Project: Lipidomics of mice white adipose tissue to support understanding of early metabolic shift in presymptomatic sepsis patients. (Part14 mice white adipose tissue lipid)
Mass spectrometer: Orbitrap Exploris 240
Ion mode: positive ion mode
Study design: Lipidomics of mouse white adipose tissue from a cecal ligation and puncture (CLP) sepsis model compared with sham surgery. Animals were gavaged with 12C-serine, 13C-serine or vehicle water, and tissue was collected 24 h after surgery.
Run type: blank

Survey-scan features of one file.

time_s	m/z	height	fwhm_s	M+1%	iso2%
1221	849.629	5.4e4	7	-	-
1221	226.159	5.2e4	4	-	-
1221	741.547	5.2e4	4	-	-
1222	425.364	6.9e4	91	-	-
1222	740.884	5.2e4	7	-	-
1222	402.358	5.2e4	27	-	-
1222	259.916	5.2e4	30	-	-
1223	535.335	6.2e4	5	-	-
1223	848.629	6.2e4	7	-	-
1223	643.819	5.5e4	9	-	-
1223	356.909	6.3e4	50	-	-
1223	762.822	5.8e4	5	-	-
1224	914.678	7.2e4	41	-	-
1224	821.603	6.2e4	7	-	-
1224	710.521	5.7e4	7	-	-
1224	934.027	5.5e4	5	-	-
1224	819.593	5.3e4	5	-	-
1224	498.400	5.2e4	6	-	-
1224	1159.856	5.1e4	7	-	-
1225	869.646	9.3e4	22	-	-
1225	636.981	7.7e4	62	-	-
1225	779.579	7.2e4	18	-	-
1225	439.382	6.6e4	20	-	-
1225	770.062	6.5e4	8	-	-
1225	835.617	6.0e4	12	-	-
1225	836.622	7.5e4	6	-	-
1225	911.664	6.9e4	3	-	-
1227	612.162	9.2e4	237	-	-
1227	779.246	9.1e4	27	-	-
1227	675.508	5.9e4	17	-	-
1227	1159.358	5.8e4	11	-	-
1227	305.157	5.5e4	24	-	-
1227	844.616	7.4e4	9	-	-
1227	714.527	6.3e4	5	-	-
1227	808.594	6.1e4	7	-	-
1227	993.742	6.1e4	44	-	-
1228	818.594	1.2e5	18	-	-
1228	749.549	1.1e5	13	-	-
1228	751.557	1.1e5	58	-	-
1228	721.207	1.0e5	36	-	-
1228	624.138	8.1e4	24	-	-
1228	609.381	7.3e4	18	-	-
1228	953.040	6.1e4	10	-	-
1229	799.591	8.5e4	9	-	-
1229	767.560	6.9e4	5	-	-
1229	849.630	6.7e4	6	-	-
1229	682.513	6.2e4	9	-	-
1229	537.167	5.3e4	15	-	-
1229	587.868	5.0e4	9	-	-
1229	898.168	1.1e5	27	-	-
1229	792.576	8.7e4	7	-	-
1229	604.456	7.8e4	31	-	-
1229	437.875	7.5e4	95	-	-
1229	237.083	5.2e4	31	-	-
1230	794.582	8.0e4	19	-	-
1230	753.563	7.8e4	26	-	-
1230	565.855	6.8e4	30	-	-
1230	573.359	6.2e4	16	-	-
1230	257.197	6.0e4	53	-	-
1230	659.481	6.0e4	33	-	-
1230	568.348	5.8e4	17	-	-
1230	1041.634	5.4e4	18	-	-
1230	298.082	5.0e4	17	-	-
1231	294.939	1.6e5	123	-	-
1231	701.860	7.9e4	26	-	-
1231	770.564	6.6e4	9	-	-
1231	491.309	5.9e4	30	-	-
1231	895.334	5.4e4	6	-	-
1231	786.577	5.3e4	9	-	-
1231	803.589	9.4e4	10	-	-
1231	876.639	9.3e4	47	-	-
1231	760.550	8.4e4	10	-	-
1231	556.860	6.7e4	26	-	-
1231	631.393	6.5e4	9	-	-
1231	469.296	6.2e4	9	-	-
1231	205.086	6.1e4	16	-	-
1231	389.112	5.7e4	12	-	-
1232	934.028	7.9e4	3	-	-
1232	830.611	7.4e4	8	-	-
1232	691.505	6.2e4	12	-	-
1232	898.668	6.2e4	20	-	-
1232	508.457	5.4e4	15	-	-
1232	484.348	4.9e4	5	-	-
1233	868.646	1.7e5	56	-	-
1233	848.629	6.6e4	12	-	-
1233	891.647	5.0e4	7	-	-
1233	823.603	8.2e4	7	-	-
1233	815.597	7.7e4	7	-	-
1233	485.388	5.2e4	11	-	-
1233	405.246	5.2e4	6	-	-
1234	894.999	8.8e4	14	-	-
1234	1013.750	8.3e4	174	-	-
1234	855.972	7.6e4	5	-	-
1234	796.582	7.3e4	16	-	-
1234	789.483	5.3e4	9	-	-
1235	733.548	9.5e4	28	-	-
1235	985.729	8.3e4	45	-	-
1235	772.568	7.8e4	7	-	-
1235	1072.795	6.5e4	6	-	-
1235	1043.772	6.2e4	26	-	-
